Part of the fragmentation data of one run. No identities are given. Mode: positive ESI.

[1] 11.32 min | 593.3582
133.066:8 197.138:4 203.144:4 225.130:7 249.167:5 251.146:7 267.174:8 277.161:5 295.171:18 296.176:4 313.182:100 314.186:19 315.189:4 355.191:5

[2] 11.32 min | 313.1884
121.065:20 123.046:25 123.082:35 163.115:34 169.102:24 171.085:20 171.118:23 197.134:28 217.123:21 225.128:46 253.127:23 267.176:56 277.161:22 295.172:100

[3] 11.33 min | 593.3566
133.065:9 203.145:5 207.116:5 225.131:4 249.166:4 251.145:7 253.127:3 267.177:9 277.159:5 285.184:4 295.171:21 313.181:100 314.184:22 355.189:6

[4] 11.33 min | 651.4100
107.050:13 133.088:9 177.128:18 267.179:17 277.162:34 283.175:35 295.171:100 313.179:20 337.181:25 355.185:10 365.214:30 383.224:29 425.240:9 443.243:26

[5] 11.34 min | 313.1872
123.081:35 157.104:23 171.082:33 197.135:31 199.110:28 207.117:35 211.117:27 217.123:23 225.128:46 253.126:26 267.173:42 285.182:27 295.170:100 296.170:24

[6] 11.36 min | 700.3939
83.085:9 107.049:38 124.040:36 177.129:100 178.132:12 277.161:57 278.162:9 295.170:43 313.179:10 418.202:50 419.203:14 488.245:21 506.255:23 612.329:22

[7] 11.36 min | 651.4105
107.050:15 121.101:9 177.129:21 267.174:8 277.160:23 295.169:100 313.182:20 337.179:30 337.227:5 355.191:16 365.212:27 425.233:5 425.244:7 443.242:41

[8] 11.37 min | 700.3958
107.049:29 124.040:29 177.129:100 178.133:11 277.161:53 278.164:9 295.170:43 313.180:11 418.201:49 419.207:17 488.243:21 506.254:25 612.330:21 613.331:9

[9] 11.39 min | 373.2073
123.080:10 181.104:7 189.129:9 199.114:19 217.126:28 218.132:9 225.129:7 253.124:8 267.174:7 277.158:6 295.172:33 313.182:100 314.186:25 355.193:11

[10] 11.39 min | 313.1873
121.066:31 123.080:42 163.115:28 171.082:34 191.110:33 199.115:31 207.118:30 217.123:36 225.129:42 267.176:53 277.162:31 285.188:25 295.171:100 296.174:27

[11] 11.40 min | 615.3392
201.058:7 295.171:3 296.176:3 307.168:4 313.184:8 314.182:6 335.164:57 336.166:15 353.172:7 395.184:100 396.188:26 555.313:12

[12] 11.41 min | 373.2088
123.081:10 133.102:7 171.117:8 191.145:6 199.112:11 217.123:40 225.128:6 267.174:6 277.162:7 295.173:42 296.172:8 313.180:100 314.185:24 355.195:9

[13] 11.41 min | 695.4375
88.073:10 102.091:100 103.932:5 107.048:5 177.127:8 250.177:5 277.155:6 295.166:21 313.181:34 313.233:6 314.194:12 443.234:7 500.828:6 570.692:5

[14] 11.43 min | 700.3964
107.050:25 124.040:28 177.130:100 178.133:13 277.161:39 278.165:7 295.172:37 313.182:9 418.203:50 419.206:14 488.243:21 506.255:24 507.258:8 612.332:17

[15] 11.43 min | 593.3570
107.050:5 133.066:8 203.146:7 207.119:5 225.129:5 249.166:4 251.145:5 267.177:8 277.162:6 295.171:21 313.182:100 314.185:22 355.192:6 593.349:11

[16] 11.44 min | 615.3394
201.052:4 307.169:8 313.182:4 314.186:3 335.164:67 336.167:11 395.184:100 396.188:22 555.306:11

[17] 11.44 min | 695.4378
88.079:11 102.093:100 124.039:10 177.129:60 211.113:11 277.154:18 295.173:48 296.178:11 313.181:41 365.214:9 418.200:17 443.237:10 621.447:10 695.432:10

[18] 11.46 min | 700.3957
107.050:25 124.040:26 177.130:100 178.133:12 277.161:39 278.163:8 295.172:35 313.182:9 418.203:49 419.205:14 488.245:23 506.255:25 507.257:8 612.332:16

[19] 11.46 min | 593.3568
133.067:9 203.146:6 207.119:5 225.131:4 249.166:4 251.144:4 253.126:4 267.176:8 277.160:6 295.172:21 296.174:4 313.182:100 314.185:22 355.192:6

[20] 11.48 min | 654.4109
107.050:12 177.130:40 267.177:7 277.160:28 295.172:100 296.175:20 313.182:13 337.182:30 355.192:18 365.213:30 383.223:14 425.233:9 443.245:56 444.248:17

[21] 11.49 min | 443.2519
121.105:5 161.099:5 211.114:5 253.126:6 267.177:5 277.161:17 295.172:100 296.176:19 313.179:11 355.192:17 356.194:5 365.212:26 383.220:7 441.374:13

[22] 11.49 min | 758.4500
124.038:21 177.130:100 277.157:30 295.172:37 299.066:14 365.215:12 383.230:16 418.203:36 488.246:14 506.255:77 507.264:10 612.326:20 613.339:10 700.387:15

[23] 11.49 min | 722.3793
88.076:100 124.041:7 146.022:54 177.131:15 277.156:9 295.173:30 317.151:11 337.184:9 383.220:8 405.204:9 440.186:14 443.240:23 528.237:28 529.239:7

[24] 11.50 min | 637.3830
107.049:16 177.130:24 277.160:35 295.171:100 296.177:24 313.185:13 320.152:7 337.182:26 355.191:13 365.211:19 383.222:10 443.245:20 444.245:10 637.388:7

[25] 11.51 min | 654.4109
107.050:12 177.130:39 277.161:33 295.172:100 296.175:23 313.183:14 337.182:32 355.192:18 365.213:29 366.216:7 383.223:15 425.234:10 443.245:58 444.248:17

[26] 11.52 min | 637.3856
107.049:10 177.131:23 225.127:7 277.164:25 295.170:100 296.176:17 313.182:14 320.147:7 337.179:20 355.196:12 365.213:27 383.222:12 443.242:27 444.246:13

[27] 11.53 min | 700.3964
107.050:25 124.040:29 177.130:100 178.133:12 277.161:39 278.164:7 295.171:35 296.175:7 313.182:9 418.204:50 419.206:11 488.245:19 506.257:18 612.331:13

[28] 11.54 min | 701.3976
107.049:21 124.041:22 177.130:100 178.132:13 277.160:37 278.164:8 295.172:28 296.173:8 313.183:9 418.202:53 419.206:14 488.244:21 506.255:25 612.331:16

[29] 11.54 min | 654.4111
107.050:11 177.129:39 267.175:6 277.160:31 295.172:100 296.175:21 313.183:13 337.182:30 355.193:17 365.213:27 383.223:13 425.234:8 443.245:51 444.248:16

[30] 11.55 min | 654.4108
107.050:11 177.129:34 277.161:32 295.172:100 296.174:21 313.182:11 337.181:32 338.184:7 355.192:17 365.213:28 383.224:13 425.236:10 443.244:52 444.249:15

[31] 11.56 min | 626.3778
107.050:10 177.129:33 225.131:10 249.167:14 253.125:12 267.177:45 277.162:32 278.164:9 295.172:100 296.174:24 313.182:30 314.188:9 337.180:20 355.191:25

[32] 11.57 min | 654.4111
107.050:16 177.130:46 267.178:8 277.161:29 295.171:100 296.177:25 313.181:14 337.182:33 355.191:14 365.212:30 383.223:16 443.243:56 444.246:12 639.429:7

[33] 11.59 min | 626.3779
107.051:10 177.129:27 211.113:9 249.164:12 253.127:12 267.177:51 268.179:7 277.162:28 295.172:100 296.173:17 313.181:34 337.180:20 355.194:28 356.198:7

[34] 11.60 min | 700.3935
107.050:29 124.041:24 177.129:100 178.133:15 277.161:55 278.164:9 295.171:33 296.175:9 313.183:9 418.204:35 419.205:13 488.246:26 506.253:21 612.332:18

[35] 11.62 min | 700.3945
107.049:23 124.040:31 177.130:100 178.132:14 277.161:43 278.166:11 295.171:32 313.184:8 383.227:7 418.204:44 419.203:10 488.243:16 506.256:23 612.333:17

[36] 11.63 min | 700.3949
107.050:28 124.040:19 177.130:100 178.135:12 277.160:47 278.165:10 295.169:33 296.174:6 313.182:9 418.203:35 419.205:13 488.245:18 506.257:17 612.330:14

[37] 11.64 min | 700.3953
107.050:25 124.040:24 177.129:100 178.131:13 277.160:48 278.163:7 295.172:29 383.221:6 418.201:38 419.205:12 488.243:12 506.254:19 612.332:16 613.334:7

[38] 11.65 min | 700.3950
107.049:27 124.040:24 177.129:100 178.132:12 277.160:45 278.163:10 295.171:30 313.183:10 418.202:40 419.205:11 488.244:18 506.251:20 507.256:8 612.334:17

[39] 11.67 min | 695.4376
149.101:27 229.129:20 277.166:42 295.167:53 329.236:24 337.180:28 419.220:20 443.248:48 500.194:19 527.238:37 621.447:51 693.344:100 693.424:39 695.435:57

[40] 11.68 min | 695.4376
162.995:20 277.157:21 295.170:56 317.151:60 329.247:50 337.164:22 383.215:50 439.182:27 443.238:41 527.250:23 621.455:25 693.324:100 693.394:44 693.449:73

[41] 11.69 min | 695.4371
249.167:18 295.169:74 313.181:14 317.152:31 329.240:42 337.179:21 355.194:19 405.209:20 425.228:14 439.199:33 443.240:35 528.253:21 693.326:100 693.434:17

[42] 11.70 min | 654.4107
107.049:13 177.128:47 277.159:41 295.169:100 296.173:26 313.181:14 337.180:47 338.180:11 355.190:19 365.210:27 383.220:15 425.229:10 443.242:67 444.246:16

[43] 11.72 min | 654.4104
107.048:10 177.128:47 277.159:35 295.170:100 296.173:20 313.179:12 337.179:45 338.181:9 355.190:14 365.211:23 383.220:19 425.228:10 443.241:57 444.242:18

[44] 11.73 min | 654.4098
107.049:10 177.128:33 277.158:33 278.161:7 295.170:100 296.173:16 313.179:15 337.177:39 338.184:9 355.190:13 365.210:20 383.220:15 443.240:52 444.248:14

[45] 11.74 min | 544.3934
183.067:81 207.065:14 225.077:91 226.080:8 243.088:16 281.139:44 282.144:7 295.193:15 337.202:16 355.212:100 356.216:18 467.334:26 468.341:10 482.385:7

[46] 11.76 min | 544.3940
183.067:91 207.067:16 225.077:100 226.083:15 243.087:10 263.127:9 281.140:56 295.193:17 299.149:10 337.202:14 355.213:89 356.216:20 467.336:34 468.337:12

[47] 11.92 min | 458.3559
141.058:22 157.052:52 159.067:21 181.052:69 182.057:9 199.063:22 255.125:100 256.130:15 269.179:31 270.183:8 271.193:36 311.187:63 312.193:11 441.319:13

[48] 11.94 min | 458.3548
141.056:34 157.052:37 159.067:24 181.052:68 182.056:9 199.064:28 255.125:100 256.128:13 269.177:29 271.191:36 311.187:62 312.190:14 367.248:11 441.320:11

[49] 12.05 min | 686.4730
149.062:5 219.176:6 279.124:38 280.124:5 335.186:8 391.255:3 445.185:100 446.191:29 447.193:5 501.249:47 502.251:16 557.312:26 558.318:7

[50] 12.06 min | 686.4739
149.060:6 219.178:6 279.125:30 280.128:7 335.186:10 445.187:100 446.190:24 447.192:4 501.251:46 502.253:16 557.309:23 558.312:9

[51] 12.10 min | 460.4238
181.050:9 189.166:9 191.182:36 203.179:14 217.195:13 221.191:9 229.197:11 247.206:18 255.125:16 407.365:11 425.377:100 426.382:24 443.390:35 444.393:11

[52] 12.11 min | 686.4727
149.060:6 205.124:3 219.176:8 279.123:38 280.125:7 335.184:7 336.189:4 445.186:100 446.190:25 501.247:42 502.250:15 557.309:28 558.314:9

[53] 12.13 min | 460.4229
109.100:8 127.112:7 135.119:6 191.182:30 203.182:11 217.197:15 247.208:14 255.125:7 407.373:8 423.361:7 425.378:100 426.382:31 443.389:35 444.389:13

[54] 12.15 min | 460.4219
109.099:15 191.181:41 203.181:17 217.194:16 229.197:13 247.207:20 407.365:18 423.364:18 425.378:100 426.382:35 441.374:12 443.390:42 444.388:17 460.417:9

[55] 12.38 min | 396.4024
97.102:4 124.041:4 142.124:4 303.307:5 321.318:12 338.344:100 339.348:13

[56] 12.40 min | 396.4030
97.102:5 142.125:3 303.307:7 321.319:13 338.344:100 339.345:12

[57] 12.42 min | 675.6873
303.305:3 321.317:11 338.344:100 339.347:23

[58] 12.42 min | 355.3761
83.085:4 95.086:3 97.101:6 111.117:5 114.092:3 128.107:3 135.117:4 149.134:4 303.306:10 321.316:22 322.320:6 338.344:100 339.346:29

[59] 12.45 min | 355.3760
83.085:4 97.101:5 109.101:3 111.117:4 114.092:3 135.118:4 149.134:4 303.306:10 304.309:3 321.317:23 322.319:5 338.344:100 339.347:27 340.348:3

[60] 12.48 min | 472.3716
153.057:88 154.058:9 171.067:75 172.071:7 283.192:100 284.195:18 325.202:4 343.212:3 395.317:5 455.337:12 456.338:3

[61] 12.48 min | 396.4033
124.041:16 128.108:3 303.306:4 321.315:14 338.343:100 339.345:17

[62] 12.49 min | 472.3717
153.056:74 154.060:7 171.067:65 172.071:5 283.192:100 284.195:21 325.201:4 343.212:4 395.316:6 455.336:15 456.339:5

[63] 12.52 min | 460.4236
127.112:12 159.117:8 163.152:9 191.182:41 203.181:10 207.174:13 217.199:14 233.193:7 235.207:8 247.206:8 425.378:100 426.381:28 443.389:38 444.390:11

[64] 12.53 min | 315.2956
71.089:11 72.087:3 73.028:56 88.075:4 91.039:100 113.134:19 149.059:3 164.119:3 165.017:4 182.089:4 203.168:9 257.268:5 296.169:3 296.203:3

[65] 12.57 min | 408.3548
107.050:10 113.134:3 149.062:30 167.072:100 168.076:10 223.136:13 279.198:6 335.258:26 336.266:4

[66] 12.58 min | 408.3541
107.049:14 113.132:5 149.061:32 150.065:4 167.072:100 168.075:8 223.134:12 279.195:5 335.260:23 336.262:6 391.320:3

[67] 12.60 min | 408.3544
107.049:10 113.133:3 149.060:34 167.071:100 168.074:11 223.134:10 279.197:7 335.260:19 336.260:3

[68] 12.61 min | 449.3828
99.119:17 113.136:18 114.098:13 149.064:25 149.139:14 167.073:100 208.906:15 238.134:14 251.095:16 283.177:16 335.251:23 337.268:21 360.788:14 431.386:18

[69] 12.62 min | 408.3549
107.050:19 113.131:8 149.061:32 150.061:3 167.071:100 168.074:8 223.134:11 279.197:6 335.259:34 336.263:6 347.289:4 391.319:3

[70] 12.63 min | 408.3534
107.048:13 113.132:6 149.061:35 167.072:100 168.075:15 223.135:14 279.197:8 335.257:32 336.261:5 347.294:9

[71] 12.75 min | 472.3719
153.056:20 155.073:4 171.067:100 172.071:11 189.077:4 283.193:18 284.195:3 395.315:8

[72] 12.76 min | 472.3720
153.056:24 171.068:100 172.071:11 189.078:4 283.192:20 284.195:4 395.315:10

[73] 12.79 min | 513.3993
88.074:57 133.065:26 133.090:34 136.884:39 172.067:28 309.136:34 345.902:25 395.912:35 430.393:27 434.341:26 451.396:63 452.366:31 495.340:37 511.408:100

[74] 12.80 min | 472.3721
153.056:24 171.067:100 172.070:11 189.079:4 283.192:21 284.194:4 395.316:11

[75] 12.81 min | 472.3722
125.059:3 153.056:23 171.067:100 172.070:11 189.077:4 283.191:21 284.194:4 395.315:10

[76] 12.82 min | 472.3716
153.056:25 171.067:100 172.069:10 189.077:4 283.191:21 284.194:4 395.314:11

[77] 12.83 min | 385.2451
127.039:8 147.069:4 147.079:4 173.096:11 201.130:5 255.138:7 265.260:5 269.191:5 279.177:12 297.185:100 298.190:21 367.228:14

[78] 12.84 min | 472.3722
153.056:22 171.066:100 172.070:9 283.191:19 284.195:3 395.313:7

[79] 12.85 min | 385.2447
127.040:6 129.056:4 145.053:4 147.067:5 173.097:12 255.138:8 269.191:5 279.176:12 297.185:100 298.189:22 367.229:8 368.231:4

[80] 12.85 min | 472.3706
153.055:25 171.067:100 172.071:9 189.077:4 283.192:18 284.196:4 395.315:10 413.264:3

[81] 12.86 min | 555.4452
208.135:4 234.114:7 236.128:16 237.133:4 252.125:6 254.141:100 255.143:14 366.263:9

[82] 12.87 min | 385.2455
127.039:6 129.055:7 147.067:4 147.077:4 147.081:4 161.096:3 173.098:17 255.139:5 269.191:5 279.176:13 297.185:100 298.189:21 315.197:3 367.226:8

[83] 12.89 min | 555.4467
190.124:4 234.114:4 236.130:21 237.133:3 252.124:4 254.140:100 255.142:15 366.263:8

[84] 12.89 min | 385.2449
111.045:5 127.040:6 129.055:26 145.050:5 147.066:13 161.101:4 173.098:13 241.184:5 255.137:4 265.252:4 279.174:14 297.186:100 298.189:19 367.225:5

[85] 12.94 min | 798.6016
113.133:26 149.025:100 150.028:9 167.036:43 168.039:4 261.150:12 279.161:31 280.163:5 391.285:90 392.287:24 393.290:3

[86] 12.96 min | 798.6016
113.133:25 149.025:94 150.028:9 167.035:38 168.038:3 261.150:11 279.160:31 280.164:5 391.285:100 392.288:24

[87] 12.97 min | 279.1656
117.068:5 149.025:100 150.026:5 167.034:7 233.131:7

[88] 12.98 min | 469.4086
113.132:6 164.110:4 171.067:7 182.120:6 210.115:100 211.116:14 228.125:96 229.129:15 322.238:24 323.241:4 340.249:23 413.266:6 452.373:22 453.377:6

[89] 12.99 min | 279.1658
149.024:100 150.029:5 167.033:5 191.088:5 233.133:14 234.138:4

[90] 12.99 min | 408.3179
83.088:4 113.131:11 121.100:4 133.101:4 135.115:6 149.025:100 150.026:14 167.036:41 168.038:11 191.184:7 203.178:5 205.195:5 217.195:7 279.165:6

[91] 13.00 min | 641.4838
216.140:4 234.153:8 262.147:11 278.142:5 280.157:100 281.157:20 298.167:41 299.170:9 340.179:32 341.182:5 392.284:3 410.292:8 452.304:9 453.312:4

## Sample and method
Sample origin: Euphorbia amygdaloides
Acquired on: Maxis II q-TOF
Preparation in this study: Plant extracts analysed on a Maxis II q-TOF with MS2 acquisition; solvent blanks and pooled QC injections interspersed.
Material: stem
Title: Various plant parts
MassIVE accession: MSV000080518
